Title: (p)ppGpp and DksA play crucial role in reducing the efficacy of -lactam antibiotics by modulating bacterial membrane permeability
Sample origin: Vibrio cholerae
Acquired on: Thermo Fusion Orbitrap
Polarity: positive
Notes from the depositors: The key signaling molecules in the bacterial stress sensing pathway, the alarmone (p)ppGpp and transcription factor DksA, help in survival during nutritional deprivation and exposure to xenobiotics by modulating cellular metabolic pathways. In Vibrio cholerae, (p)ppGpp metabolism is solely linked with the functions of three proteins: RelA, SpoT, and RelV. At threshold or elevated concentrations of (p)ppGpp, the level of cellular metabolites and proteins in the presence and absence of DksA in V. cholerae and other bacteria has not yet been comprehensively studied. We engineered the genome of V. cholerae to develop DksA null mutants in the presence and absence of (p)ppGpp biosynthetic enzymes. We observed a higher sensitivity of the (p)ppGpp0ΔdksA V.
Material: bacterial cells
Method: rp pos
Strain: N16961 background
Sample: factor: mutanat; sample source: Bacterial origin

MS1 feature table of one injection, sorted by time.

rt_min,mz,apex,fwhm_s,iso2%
0.96,300.0613,3.5e3,7,-
0.99,378.1146,7.5e3,11,-
0.99,341.0035,5.4e3,11,-
1.02,219.0976,2.2e4,9,-
1.02,79.0131,2.1e4,11,-
1.02,79.0300,1.9e4,14,-
1.02,78.9783,1.0e4,12,-
1.02,183.1016,8.4e3,41,-
1.02,317.2122,7.0e3,19,-
1.02,158.0812,4.2e3,11,-
1.02,391.1463,4.1e3,9,-
1.05,225.0100,3.4e4,9,-
1.05,178.9460,2.9e4,11,-
1.05,217.0144,2.8e4,9,-
1.05,301.9576,2.6e4,7,-
1.05,79.2084,1.8e4,11,-
1.05,181.0129,1.7e4,9,-
1.05,273.0042,1.7e4,7,-
1.05,79.0293,1.7e4,9,-
1.05,79.0627,1.4e4,9,-
1.05,158.0346,1.3e4,7,-
1.05,79.0289,1.2e4,12,-
1.05,79.0141,1.2e4,11,-
1.05,141.0910,1.1e4,30,-
1.05,335.9917,9.9e3,7,-
1.05,79.0645,9.4e3,9,-
1.05,166.9954,9.2e3,11,-
1.05,484.2016,8.4e3,9,-
1.05,102.0027,8.3e3,9,-
1.05,78.9802,7.0e3,9,-
1.05,294.9920,6.8e3,7,-
1.05,221.1132,5.8e3,7,-
1.05,206.1023,4.5e3,12,-
1.08,180.9842,2.4e4,12,-
1.08,194.9903,2.3e4,11,-
1.08,319.0015,1.7e4,7,-
1.08,192.1053,1.6e4,12,-
1.08,209.9644,1.6e4,12,-
1.08,269.1108,1.5e4,9,-
1.08,165.0067,1.4e4,11,-
1.08,295.2303,1.3e4,12,-
1.08,167.0914,1.3e4,14,-
1.08,223.9437,1.3e4,11,-
1.08,217.1258,1.0e4,11,-
1.08,392.0344,9.9e3,18,-
1.08,139.0536,9.3e3,12,-
1.08,129.1023,8.4e3,14,-
1.08,246.1271,8.3e3,11,-
1.08,116.9772,7.3e3,9,-
1.08,242.0002,7.2e3,7,-
1.08,231.1414,7.1e3,7,-
1.08,190.9927,5.6e3,9,-
1.08,185.0059,5.2e3,7,-
1.11,484.1169,2.9e4,7,-
1.11,196.1002,2.9e4,5,-
1.11,242.5620,1.8e4,7,-
1.11,339.0702,9.9e3,7,-
1.11,95.0163,8.7e3,14,-
1.11,196.9565,8.1e3,9,-
1.11,211.1054,7.5e3,7,-
1.11,171.0267,4.1e3,7,-
1.14,349.0545,2.7e4,21,-
1.14,244.0929,1.2e4,12,-
1.14,172.0968,7.8e3,9,-
1.14,171.1016,7.3e3,87,-
1.14,137.0598,7.1e3,71,-
1.14,418.0341,6.6e3,11,-
1.14,386.0263,3.9e3,11,-
1.17,153.0538,2.4e4,11,-
1.17,130.0863,1.5e4,14,-
1.17,521.1020,1.3e4,7,-
1.17,146.0925,1.2e4,7,-
1.17,259.0925,1.2e4,12,-
1.17,240.1568,9.1e3,7,-
1.17,245.0769,6.2e3,7,-
1.17,121.0166,4.5e3,30,-
1.20,695.1336,2.9e4,9,-
1.20,373.1049,2.7e4,186,-
1.20,349.0675,2.1e4,12,-
1.20,217.1295,2.1e4,12,-
1.20,711.1282,1.2e4,9,-
1.20,412.0420,8.5e3,16,-
1.20,128.1152,6.9e3,227,-
1.20,446.9873,6.0e3,12,-
1.20,477.1464,4.4e3,14,-
1.23,221.0591,2.1e4,14,-
1.23,240.1078,2.0e4,7,-
1.23,192.1594,2.0e4,11,-
1.23,386.0472,1.9e4,25,-
1.23,205.0707,1.9e4,9,-
1.23,187.0601,1.3e4,7,-
1.23,320.1453,8.5e3,9,-
1.23,717.1154,8.5e3,11,-
1.23,266.0870,7.4e3,19,-
1.23,196.9869,7.1e3,7,-
1.23,100.1122,4.4e3,46,-
1.23,161.1172,4.2e3,14,-
1.23,139.1392,3.3e3,9,-
1.23,225.1486,3.3e3,11,-
1.23,239.1490,3.2e3,16,-
1.25,261.0371,2.5e4,7,-
1.25,271.0901,1.3e4,11,-
1.25,239.0639,1.2e4,9,-
1.25,193.0288,9.0e3,11,-
1.25,134.0448,7.6e3,7,-
1.25,217.1071,6.9e3,78,-
1.25,164.9845,4.8e3,60,-
1.28,176.0554,3.3e4,11,-
1.28,172.9770,1.1e4,23,-
1.28,358.1144,1.1e4,19,-
1.28,158.0448,7.9e3,14,-
1.28,84.0809,6.9e3,23,-
1.28,143.9969,5.8e3,23,-
1.28,165.1274,5.6e3,25,-
1.28,146.0812,5.3e3,9,-
1.28,278.2327,4.8e3,57,-
1.28,205.1224,3.9e3,11,-
1.31,320.3160,2.4e4,27,-
1.31,306.3003,1.3e4,23,-
1.31,125.9863,1.2e4,14,-
1.31,149.0961,8.2e3,170,-
1.31,469.0990,3.2e3,11,-
1.34,236.0765,5.6e3,9,-
1.34,332.2796,5.3e3,113,-
1.34,161.9696,4.4e3,18,-
1.37,165.0910,3.3e4,14,-
1.37,133.0319,2.7e4,9,-
1.37,251.0697,2.0e4,11,-
1.37,168.0656,1.2e4,12,-
1.37,148.0428,1.1e4,9,-
1.37,104.0530,1.1e4,7,-
1.37,449.1216,6.2e3,14,-
1.37,276.1079,5.8e3,41,-
1.37,153.0339,4.7e3,19,-
1.37,152.0165,3.9e3,14,-
1.37,163.0390,3.1e3,25,-
1.40,220.0816,2.4e4,12,-
1.40,130.9652,1.5e4,37,-
1.40,207.0798,9.3e3,7,-
1.40,128.0707,6.9e3,120,-
1.40,321.3194,5.4e3,25,-
1.40,589.0447,3.8e3,27,-
1.43,131.0340,3.1e4,11,-
1.43,85.0286,1.2e4,21,-
1.43,147.0139,4.4e3,50,-
1.43,161.0961,4.2e3,19,-
1.43,178.9638,4.0e3,21,-
1.43,322.9930,3.3e3,28,-
1.43,448.0180,2.7e3,11,-
1.46,232.9969,1.1e4,9,-
1.46,124.0525,1.1e4,9,-
1.49,148.9758,2.9e4,32,-
1.49,141.0910,1.2e4,23,-
1.49,406.1457,7.8e3,14,-
1.49,221.0845,7.7e3,154,-
1.49,103.0391,6.2e3,51,-
1.49,175.1080,5.7e3,7,-
1.49,206.1985,4.6e3,28,-
1.49,285.2426,4.0e3,21,-
1.49,223.0965,3.2e3,9,-
1.52,680.1101,2.4e4,34,-
1.52,99.0442,1.0e4,122,-
1.52,299.1264,6.1e3,207,-
1.52,431.0857,4.0e3,28,-
1.52,225.1962,3.9e3,23,-
1.55,390.1109,1.7e4,145,-
1.55,702.0922,8.8e3,30,-
1.55,272.2302,4.0e3,19,-
1.55,302.1721,3.7e3,14,-
1.55,143.9590,3.1e3,27,-
1.58,205.0707,1.8e4,9,-
1.58,129.0183,1.2e4,11,-
1.58,187.0601,1.1e4,7,-
1.58,240.1078,1.0e4,9,-
1.58,236.9982,7.9e3,9,-
1.58,199.1329,5.7e3,48,-
1.58,449.1215,5.6e3,19,-
1.58,97.0285,5.4e3,124,-
1.58,138.0550,4.1e3,9,-
1.58,136.1203,3.5e3,14,-
1.61,205.1183,2.4e4,12,-
1.61,210.0608,1.9e4,12,-
1.61,245.0768,1.2e4,12,-
1.61,276.9868,9.3e3,9,-
1.61,147.0289,8.1e3,9,-
1.61,223.1603,5.4e3,35,-
1.61,146.9740,4.4e3,12,-
1.61,95.0605,4.1e3,30,-
1.61,307.0338,3.6e3,7,-
1.64,247.1289,1.5e4,12,-
1.64,159.1128,1.1e4,16,-
1.64,291.9513,6.0e3,7,-
1.64,139.0027,4.6e3,9,-
1.64,146.9376,4.5e3,41,-
1.64,194.1621,4.4e3,81,-
1.64,193.0344,4.2e3,9,-
1.64,112.0758,3.8e3,14,-
1.67,234.0972,1.2e4,21,-
1.67,433.2786,1.1e4,7,-
1.67,195.1227,8.0e3,73,-
